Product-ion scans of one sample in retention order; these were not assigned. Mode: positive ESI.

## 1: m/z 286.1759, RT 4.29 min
mz,intensity
286.1790,100
159.0659,67
184.0746,61
198.0900,59
175.0615,39
172.0756,27
162.0538,23
158.0598,17
186.0670,16
183.0663,14
185.0827,14
212.1046,12
199.0959,11
188.0684,11
240.1390,9
176.0687,9
146.0610,9
160.0698,8

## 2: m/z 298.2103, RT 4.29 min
mz,intensity
172.0740,100
159.0689,80
296.1943,38
173.0820,34
145.0498,33
160.0805,23
200.0962,21
184.0736,20
198.0931,18
130.0666,18
210.0928,17
293.1484,16
188.0731,14
81.0662,13
272.1586,13
186.0894,12
189.0622,11
218.9492,11

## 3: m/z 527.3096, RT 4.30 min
mz,intensity
270.1833,100
357.1846,21
381.2501,21
272.1983,19
446.0041,7
268.2052,7
522.4150,7
98.1325,7
323.8371,6
380.2536,6
213.1406,6
525.3182,6
275.1849,6
382.2720,6
276.1586,5
202.9999,5
271.1891,5
456.7429,5

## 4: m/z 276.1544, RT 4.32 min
mz,intensity
274.1796,100
175.0612,77
159.0680,38
276.1580,29
273.2023,16
147.0698,14
146.0582,12
186.0896,12
172.0729,11
188.0700,10
162.0551,8
176.0644,8
202.0845,8
160.0746,7
173.0748,6
189.0750,6
145.0499,3
177.0710,3

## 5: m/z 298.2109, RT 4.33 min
mz,intensity
298.2144,100
159.0700,58
172.0763,32
296.1991,14
160.0701,14
173.0804,14
185.0800,10
198.0891,8
184.0709,6
210.0874,6
131.8465,5
130.0627,4
188.0733,4
258.1479,4
157.0808,4
105.0375,3
170.0978,3
180.0829,3

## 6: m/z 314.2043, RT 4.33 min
mz,intensity
172.0750,100
159.0653,58
184.0720,53
175.0686,31
210.0809,26
212.1130,26
245.1057,24
296.2079,24
188.0692,23
177.0641,21
226.0999,21
263.1182,19
183.0659,18
224.1076,18
160.0676,17
54.9085,17
198.0807,17
312.1867,16

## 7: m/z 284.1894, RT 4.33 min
mz,intensity
198.0909,100
184.0764,76
159.0663,53
186.0533,39
172.0746,30
183.0659,27
162.0513,21
185.0807,21
158.0595,21
212.1044,20
175.0620,20
146.0596,17
199.0954,17
174.0565,16
188.0680,16
226.1233,14
268.1650,14
240.1375,12

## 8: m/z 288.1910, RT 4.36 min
mz,intensity
159.0665,100
286.1788,55
198.0891,36
175.0619,34
184.0739,29
162.0537,28
186.0868,27
172.0744,20
188.0706,18
160.0703,10
158.0593,10
176.0662,9
173.0789,9
183.0667,8
185.0771,8
212.1029,8
146.0619,6
147.0648,6

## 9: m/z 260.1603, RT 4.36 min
mz,intensity
260.1641,100
175.0614,52
186.0537,32
258.1467,21
188.0702,14
146.0584,12
147.0655,10
176.0648,8
187.0572,5
202.0826,4
174.0553,4
189.0749,3
158.0617,2
162.0550,2

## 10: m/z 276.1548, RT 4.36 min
mz,intensity
274.1800,100
175.0605,63
159.0670,32
273.2079,16
276.1582,14
176.0627,12
147.0646,9
186.0877,9
173.0793,9
188.0690,8
202.0869,7
172.0787,6
162.0524,5
158.0603,5
256.1663,5
189.0743,4
160.0669,4
146.0611,4

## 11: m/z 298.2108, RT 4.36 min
mz,intensity
298.2143,100
172.0763,52
159.0663,43
184.0734,13
173.0789,12
296.1979,12
160.0686,10
158.0647,5
161.0760,4
198.0868,4
180.0741,4
157.9788,3
202.0926,3
253.1739,3
188.0729,3
186.0852,3
199.1044,3
185.0866,3

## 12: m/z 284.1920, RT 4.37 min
mz,intensity
198.0903,100
184.0745,64
159.0667,63
172.0730,52
186.0580,46
183.0676,37
212.1071,36
160.0739,32
175.0613,30
284.1959,30
185.0817,26
188.0705,25
200.0698,22
240.1328,22
174.0554,20
226.1149,20
158.0578,20
162.0546,16

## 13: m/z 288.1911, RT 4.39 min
mz,intensity
288.1954,100
159.0674,38
286.1798,20
175.0595,13
172.0749,12
198.0902,12
186.0879,11
158.0585,8
162.0532,8
184.0730,7
176.0684,5
188.0687,5
183.0657,5
160.0700,4
173.0795,3
185.0787,3
212.1051,3
270.1826,2

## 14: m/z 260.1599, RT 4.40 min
mz,intensity
175.0610,100
186.0546,38
258.1480,30
188.0693,25
147.0669,18
146.0597,17
176.0646,14
174.0544,7
189.0761,7
187.0594,7
200.0708,6

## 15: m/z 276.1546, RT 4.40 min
mz,intensity
175.0609,100
274.1842,95
273.2035,49
188.0672,32
276.1565,19
147.0652,18
146.0566,17
160.0690,13
176.0632,10
173.0784,9
172.0755,9
190.0781,8
189.0797,8
202.0856,7
174.0795,7
130.0609,7
148.0721,7
159.0692,6

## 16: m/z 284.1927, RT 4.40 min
mz,intensity
198.0903,100
159.0659,82
184.0746,73
172.0743,50
158.0595,46
186.0564,32
175.0619,30
160.0737,27
183.0665,24
162.0525,22
212.1031,21
185.0818,20
188.0676,18
199.0946,16
173.0803,15
226.1193,14
146.0608,11
145.0498,10

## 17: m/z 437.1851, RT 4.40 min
mz,intensity
437.1884,100
303.1083,11
184.0389,10
116.9868,9
202.1833,9
171.1384,9
82.0620,7
307.0272,7
316.8550,7
185.0173,6
348.1947,6
245.0455,5
219.1567,5
204.0638,5

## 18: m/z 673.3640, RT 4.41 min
mz,intensity
260.1622,100
258.1471,73
381.2596,59
382.2629,22
437.1870,22
259.1508,19
317.1161,17
261.1765,14
211.1352,13
527.3125,13
276.9854,11
503.2477,11
334.1146,11
315.1045,10
186.0679,9
217.1232,9
262.1675,9
528.2990,8

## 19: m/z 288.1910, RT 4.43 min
mz,intensity
159.0672,100
286.1798,39
175.0621,28
186.0844,26
172.0758,25
162.0527,17
158.0600,16
184.0725,14
198.0896,14
176.0652,10
160.0707,9
188.0703,8
146.0568,7
270.1841,7
214.1203,6
173.0800,6
200.1024,6
185.0809,5

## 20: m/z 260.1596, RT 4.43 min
mz,intensity
175.0612,100
186.0541,35
258.1477,20
188.0681,15
147.0641,11
146.0603,10
187.0577,9
176.0658,9
189.0763,7
133.0518,3
200.0708,3
201.0811,3

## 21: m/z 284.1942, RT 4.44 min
mz,intensity
198.0904,100
159.0681,67
184.0737,47
186.0562,34
172.0744,34
284.1959,27
188.0681,26
183.0698,25
175.0621,21
174.0533,20
158.0579,20
212.1079,20
199.0899,17
176.0678,17
185.0815,17
160.0735,16
240.1384,16
146.0606,13

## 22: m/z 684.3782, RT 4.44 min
mz,intensity
270.1862,100
272.1996,79
437.1964,12
273.2008,10
271.1842,8
209.2041,8
219.2041,8
415.2166,7
175.0632,6
309.1644,6
287.1877,6
359.3566,5
572.1021,5
525.2894,5
154.1231,5
272.7470,4

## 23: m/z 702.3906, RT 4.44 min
mz,intensity
288.1964,100
286.1820,28
289.2001,24
287.1898,16
378.2678,13
284.2010,10
409.2736,9
301.0038,8
503.2469,7
369.7375,7
689.3460,7
374.1014,7
288.3014,7
304.1860,7
437.2076,7
659.7151,7
285.2036,6
402.3680,5

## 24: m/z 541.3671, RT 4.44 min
mz,intensity
270.1836,100
272.1991,73
271.1891,15
273.2071,12
286.1725,4
173.0785,3

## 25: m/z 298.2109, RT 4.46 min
mz,intensity
298.2152,100
159.0664,47
172.0738,41
296.2033,12
198.0897,9
173.0797,6
160.0672,6
210.0952,6
184.0780,5
228.1360,4
186.0900,3
183.0727,3
174.0797,3
130.0667,2
131.1083,2
177.0422,2
161.0763,2
185.0759,2

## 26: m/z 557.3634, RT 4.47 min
mz,intensity
270.1837,100
286.1768,85
272.1974,55
288.1953,25
271.1873,20
287.1809,13
289.1979,7
273.2039,6
244.1685,4
224.0626,4
473.3198,4
147.0759,3
107.9711,3
269.0760,3

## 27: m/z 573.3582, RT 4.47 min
mz,intensity
286.1796,100
288.1944,48
287.1835,22
289.2005,14
162.0566,7
198.0897,5
272.2072,5
284.2007,4
301.2029,4

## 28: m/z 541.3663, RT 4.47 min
mz,intensity
270.1839,100
272.1973,45
271.1845,15
273.2002,11
185.0832,4

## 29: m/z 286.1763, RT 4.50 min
mz,intensity
286.1805,100
184.0744,67
159.0673,60
198.0909,60
175.0614,29
158.0583,20
172.0759,20
162.0545,16
185.0820,15
183.0670,15
188.0713,8
212.1075,8
199.0955,8
160.0731,7
176.0664,6
174.0557,6
156.0784,6
226.1217,6

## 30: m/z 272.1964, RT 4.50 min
mz,intensity
270.1851,100
159.0676,77
184.0749,62
172.0749,40
185.0820,32
186.0875,12
173.0801,11
175.0623,8
160.0708,7
168.0816,5
198.0905,5

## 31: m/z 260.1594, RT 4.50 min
mz,intensity
175.0627,100
176.0660,28
188.0682,18
147.0670,17
186.0551,17
146.0614,13
258.1483,12
162.0567,7
189.0744,6
148.0698,4
130.0595,4
192.0629,4
202.0806,3

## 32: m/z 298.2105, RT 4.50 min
mz,intensity
172.0752,100
159.0671,60
296.1971,20
173.0751,16
198.0898,14
184.0697,12
160.0712,9
185.0870,9
210.0894,9
145.0556,8
212.1070,8
130.0645,7
174.0729,7
183.0653,7
186.0906,6
189.0800,5
241.0413,5
170.0563,5

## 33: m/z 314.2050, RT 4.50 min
mz,intensity
314.2083,100
159.0668,42
184.0727,34
172.0749,29
175.0622,22
158.0603,15
160.0720,15
189.0800,11
146.0597,9
185.0863,9
173.0716,9
196.0746,8
198.0908,8
183.0634,7
312.1895,7
156.0839,7
245.1048,7
186.0922,6

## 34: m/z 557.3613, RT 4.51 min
mz,intensity
286.1781,100
272.1993,85
270.1858,77
288.1930,56
271.1879,15
273.2011,15
287.1831,11
284.2105,6
159.0688,5
162.0594,5
426.4622,5
441.2253,5
145.9110,5
327.8993,4
244.1189,4
340.2130,4
294.0226,4
274.1833,3

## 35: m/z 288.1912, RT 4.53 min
mz,intensity
159.0668,100
175.0620,62
286.1816,51
172.0756,28
186.0799,22
198.0889,21
188.0687,21
162.0556,18
184.0745,17
160.0716,14
176.0672,14
158.0593,11
146.0608,9
173.0802,9
147.0645,8
174.0550,8
185.0806,8
183.0661,7

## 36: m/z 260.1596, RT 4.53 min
mz,intensity
175.0607,100
147.0674,40
188.0703,39
186.0535,25
176.0669,17
258.1516,13
146.0613,13
189.0767,7
162.0490,6
104.0497,6
159.0619,6
203.0824,5
130.0671,5
187.0565,4
226.1481,4
133.0572,4
129.0559,3
161.0525,3

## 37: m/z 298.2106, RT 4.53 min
mz,intensity
159.0686,100
172.0761,72
296.2039,24
173.0786,16
184.0741,15
175.0638,12
210.0908,10
185.0788,9
160.0732,8
212.0939,7
199.1000,7
196.0787,5
213.1010,4
186.0939,4
158.0614,4
224.1168,4
156.0843,3
145.0534,3

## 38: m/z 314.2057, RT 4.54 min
mz,intensity
314.2083,100
159.0667,38
175.0611,21
172.0736,21
184.0707,15
188.0707,12
183.0668,12
158.0587,11
216.1031,11
296.1997,10
185.0829,9
202.0845,9
176.0716,9
160.0752,9
186.0887,9
198.0865,8
211.1058,8
230.1173,8

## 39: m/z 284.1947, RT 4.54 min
mz,intensity
159.0673,100
198.0914,67
172.0736,53
186.0561,50
175.0607,39
184.0759,36
199.0965,18
212.1057,17
146.0635,16
160.0720,16
176.0704,15
183.0682,15
174.0514,14
188.0700,13
202.0793,12
200.0961,10
226.1250,9
173.0803,8

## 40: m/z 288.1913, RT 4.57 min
mz,intensity
159.0674,100
175.0620,71
286.1803,46
172.0759,29
186.0797,27
162.0534,24
188.0728,21
160.0702,14
176.0679,13
146.0594,12
158.0613,10
147.0642,9
270.1857,9
174.0587,6
200.1035,6
189.0755,6
202.0834,6
130.0659,5

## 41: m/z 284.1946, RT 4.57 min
mz,intensity
186.0541,100
198.0897,79
159.0692,69
175.0650,53
172.0757,52
188.0691,28
184.0760,22
146.0619,21
158.0597,19
201.0831,14
189.0716,14
160.0771,13
200.0729,13
174.0553,13
212.1069,12
185.0788,11
147.0653,10
167.0639,10

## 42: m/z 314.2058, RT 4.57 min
mz,intensity
159.0679,100
172.0768,97
158.0587,63
184.0763,63
175.0651,47
162.0541,44
216.1015,39
174.0552,27
185.0811,24
199.1024,24
146.0594,24
296.1978,22
198.0870,21
312.1850,21
224.1014,18
130.0671,18
188.0677,18
245.1158,18

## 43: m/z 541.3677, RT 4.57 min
mz,intensity
272.2014,100
270.1856,69
273.2046,12
271.1885,9

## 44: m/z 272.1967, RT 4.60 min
mz,intensity
159.0673,100
172.0751,52
270.1847,43
184.0747,38
185.0817,19
173.0795,11
160.0705,10
186.0883,8
168.0801,5
198.0895,4
175.0624,4

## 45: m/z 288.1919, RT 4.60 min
mz,intensity
159.0681,100
175.0625,27
172.0747,25
186.0893,25
162.0543,21
286.1812,10
158.0595,9
160.0701,8
173.0822,7
270.1848,7
188.0704,6
187.0932,6
214.1216,5
200.1046,5
176.0658,5
130.0655,4
147.0685,3

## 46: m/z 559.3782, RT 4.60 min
mz,intensity
272.1996,100
270.1832,59
288.1981,51
273.2036,11
271.1898,9
289.2043,8
287.1803,3

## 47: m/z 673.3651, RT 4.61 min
mz,intensity
381.2626,100
315.1020,99
503.2401,92
527.3269,67
316.1007,38
382.2541,37
276.0956,28
535.8317,26
376.9429,21
298.2127,21
397.2323,20
671.3580,19
229.1482,18
555.7104,18
561.3093,18
211.1224,17
336.6718,17
357.1860,17

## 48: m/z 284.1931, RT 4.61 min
mz,intensity
186.0547,100
175.0630,60
159.0680,21
188.0703,20
184.0755,13
174.0565,10
147.0671,10
200.0751,10
172.0713,10
146.0584,10
199.1038,7
198.0869,6
185.0788,6
189.0756,6
158.0636,5
162.0536,5
214.0860,5
212.0946,4

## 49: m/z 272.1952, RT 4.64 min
mz,intensity
159.0681,100
270.1847,90
184.0749,67
172.0763,45
175.0622,25
185.0827,21
160.0733,15
173.0798,13
186.0681,12
168.0789,7
188.0704,7
198.0899,7
158.0571,6
199.0940,4

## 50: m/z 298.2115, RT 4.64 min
mz,intensity
172.0751,100
159.0667,90
173.0817,26
296.2011,19
160.0713,14
184.0730,13
186.0908,12
158.0578,7
198.0894,7
200.1077,7
183.0667,6
210.0892,5
199.0961,5
212.1024,4
214.1217,4
213.1130,3

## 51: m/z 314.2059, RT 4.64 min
mz,intensity
159.0663,100
172.0748,80
198.0896,36
175.0622,34
184.0750,33
160.0717,30
158.0593,25
174.0552,25
202.0855,24
176.0696,24
185.0772,23
173.0818,20
146.0566,17
186.0889,14
296.1996,13
188.0679,12
162.0543,12
216.1010,11

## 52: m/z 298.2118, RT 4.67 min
mz,intensity
159.0670,100
172.0743,88
173.0802,21
296.1994,15
184.0728,11
160.0704,10
198.0900,10
186.0877,8
210.0881,6
175.0606,6
145.0506,5
183.0692,5
199.0976,5
185.0839,4
212.1045,3
224.1030,3

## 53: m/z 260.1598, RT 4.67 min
mz,intensity
260.1626,100
175.0618,62
147.0668,18
186.0560,11
146.0572,8
258.1442,7
188.0740,5
176.0640,4
118.0647,3
174.0502,3
148.0798,2
160.0745,2
187.0630,2

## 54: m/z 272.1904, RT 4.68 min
mz,intensity
159.0680,100
270.1864,86
186.0576,58
185.0794,51
175.0605,45
184.0750,37
172.0710,31
146.0588,24
188.0740,21
160.0723,19
173.0831,13
200.0717,8
202.0903,7
168.0818,7
148.0435,6
270.3109,6
99.0755,5
203.0543,5

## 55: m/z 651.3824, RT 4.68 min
mz,intensity
171.1352,100
153.1250,84
135.1151,23
189.1467,17
154.1317,14
293.1245,14
239.0887,12
172.1410,8
95.0817,6
314.1942,6
115.0781,6
85.0223,6
111.1083,6
258.1066,5
153.0582,5
97.0656,5
323.2522,5
197.0860,4

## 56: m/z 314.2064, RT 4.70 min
mz,intensity
159.0672,100
172.0767,70
175.0609,49
184.0742,40
160.0733,33
188.0733,24
158.0604,23
198.0925,22
202.0858,19
162.0538,17
174.0514,16
296.2058,15
146.0597,15
185.0775,14
224.1034,13
186.0860,12
176.0704,12
173.0795,11

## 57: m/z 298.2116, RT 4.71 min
mz,intensity
172.0742,100
159.0669,91
296.2002,40
173.0801,23
160.0744,20
210.0907,16
184.0759,12
185.0806,9
175.0629,9
186.0898,9
200.1035,8
198.0870,8
196.0742,8
158.0594,8
183.0703,7
199.0999,6
226.1252,5
146.0594,5

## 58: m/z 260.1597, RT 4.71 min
mz,intensity
175.0621,100
186.0554,24
146.0604,20
188.0690,16
159.0666,14
147.0687,13
176.0668,12
162.0566,10
258.1479,8
189.0714,5
130.0667,5
184.0910,5
148.0670,4
190.0803,4
228.0878,4
234.0758,4
235.0911,3
172.0820,3

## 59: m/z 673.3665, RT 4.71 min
mz,intensity
315.1074,100
381.2627,97
503.2454,55
211.1305,30
527.3181,28
212.1369,25
504.2468,23
382.2643,23
288.1931,21
383.2656,21
419.8011,20
333.1125,17
263.0457,14
400.9647,14
347.1373,13
210.0901,13
433.1617,13
537.2288,13

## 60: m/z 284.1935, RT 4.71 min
mz,intensity
186.0536,100
175.0631,57
188.0689,22
146.0585,20
184.0780,17
200.0672,16
185.0812,14
159.0665,11
202.0903,10
187.0593,7
172.0733,7
147.0662,6
174.0540,6
189.0756,6
198.0875,5
132.0441,5
160.0706,4
201.0763,4

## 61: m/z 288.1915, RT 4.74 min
mz,intensity
175.0623,100
286.1831,55
186.0541,35
188.0693,25
147.0660,18
176.0663,12
146.0610,11
159.0652,6
187.0538,6
189.0759,6
202.0866,5
158.0593,4
200.0729,3
172.0735,3

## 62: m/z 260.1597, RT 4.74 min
mz,intensity
175.0604,100
188.0698,25
176.0664,18
147.0690,17
186.0598,16
146.0618,15
258.1526,14
189.0860,14
159.0606,10
95.0448,8
190.0748,7
161.0443,7
200.1045,7
231.1599,7
120.0472,6
174.0356,6
187.0872,6
157.0812,6

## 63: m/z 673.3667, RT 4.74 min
mz,intensity
381.2572,100
315.1035,51
527.3139,27
211.1267,24
503.2451,24
382.2665,22
528.3397,17
357.1881,17
316.0994,13
333.1174,11
244.1292,11
347.1738,11
245.0364,9
288.1938,9
195.0250,9
229.1581,9
129.0513,9
410.1805,9

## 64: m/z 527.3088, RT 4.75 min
mz,intensity
381.2606,100
211.1269,44
357.1893,39
382.2572,11
460.7581,9
135.1163,9
390.2006,9
169.0441,8
229.1485,7
185.0873,6
421.0045,6
164.9995,6
187.0567,6
259.1531,6
254.1394,6
291.1229,5
369.1259,5
383.2735,5

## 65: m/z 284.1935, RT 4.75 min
mz,intensity
186.0548,100
175.0621,39
146.0618,21
284.1974,20
188.0697,18
159.0662,11
184.0778,11
200.0717,8
174.0573,7
172.0805,6
187.0611,5
198.0931,4
202.0909,4
201.0844,4
147.0666,4
185.0795,4
176.0703,3

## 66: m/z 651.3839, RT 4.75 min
mz,intensity
153.1264,100
171.1364,100
135.1176,28
172.1410,27
189.1517,16
239.0889,14
154.1329,13
111.0494,11
111.1141,10
275.1118,7
83.0526,7
171.0594,6
193.0736,6
293.1241,6
95.0883,6
201.0700,6
159.0638,5
131.0502,5

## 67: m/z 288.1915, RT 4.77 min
mz,intensity
175.0618,100
186.0547,40
286.1814,37
188.0698,24
147.0676,13
176.0648,12
146.0601,10
189.0751,6
202.0853,5
174.0524,5
172.0729,4
187.0573,4
159.0657,3

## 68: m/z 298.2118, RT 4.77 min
mz,intensity
172.0754,100
159.0673,89
296.1992,27
173.0815,27
184.0747,15
160.0723,15
198.0896,10
210.0913,8
185.0818,7
186.0907,6
158.0609,5
199.0952,5
174.0857,4
200.1053,4
211.0966,3
228.1367,3
212.1034,3
196.0755,3

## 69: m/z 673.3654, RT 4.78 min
mz,intensity
381.2587,100
315.1041,84
527.3196,51
503.2432,50
211.1264,40
382.2618,35
169.0493,21
333.1122,18
170.0483,12
504.2517,12
212.1303,11
528.3267,10
316.1189,9
215.0251,9
281.1283,9
402.2666,8
485.2286,8
349.9942,8

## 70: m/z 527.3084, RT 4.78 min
mz,intensity
381.2632,100
211.1290,96
357.1862,60
358.1983,20
301.1449,13
444.3646,12
493.2741,12
336.0993,11
136.1109,11
154.1313,11
382.2834,11
169.0523,9
171.0805,9
187.0523,9
212.1281,9
369.2972,9
239.1157,9
259.1428,9

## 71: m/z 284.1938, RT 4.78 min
mz,intensity
186.0552,100
175.0617,47
146.0601,16
202.0859,15
188.0696,14
200.0712,13
174.0534,12
184.0764,9
187.0583,8
201.0782,8
172.0770,8
159.0648,6
147.0669,5
185.0829,4
168.0822,4
189.0780,3
173.0815,3

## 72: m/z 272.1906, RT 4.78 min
mz,intensity
184.0755,100
270.1901,99
175.0629,84
159.0672,75
188.0740,65
172.0767,50
200.0687,49
160.0670,37
185.0831,36
147.0685,35
186.0578,25
168.1006,22
154.0680,22
212.0631,20
214.1104,20
158.0733,18
176.0601,17
199.0602,17

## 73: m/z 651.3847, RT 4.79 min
mz,intensity
171.1369,100
153.1282,95
135.1143,19
275.1120,17
189.1492,15
239.0946,11
293.1177,10
154.1310,9
129.0585,7
155.1325,7
111.0778,7
172.1439,6
69.0724,6
276.1276,6
293.9355,6
274.1807,6
341.2659,6
183.0637,6

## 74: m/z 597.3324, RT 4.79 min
mz,intensity
298.2166,100
299.2166,26
314.2099,20
312.1959,12
300.2258,5
83.0467,4
286.1813,4
299.0986,3
310.1699,3
433.2290,3

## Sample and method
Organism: Pseudomonas aeruginosa
MS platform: microTOF LC
Study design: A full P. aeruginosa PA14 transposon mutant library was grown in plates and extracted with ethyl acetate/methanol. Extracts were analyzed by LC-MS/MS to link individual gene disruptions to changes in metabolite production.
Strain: PA14
Extract: ethyl acetate/methanol
Genotype: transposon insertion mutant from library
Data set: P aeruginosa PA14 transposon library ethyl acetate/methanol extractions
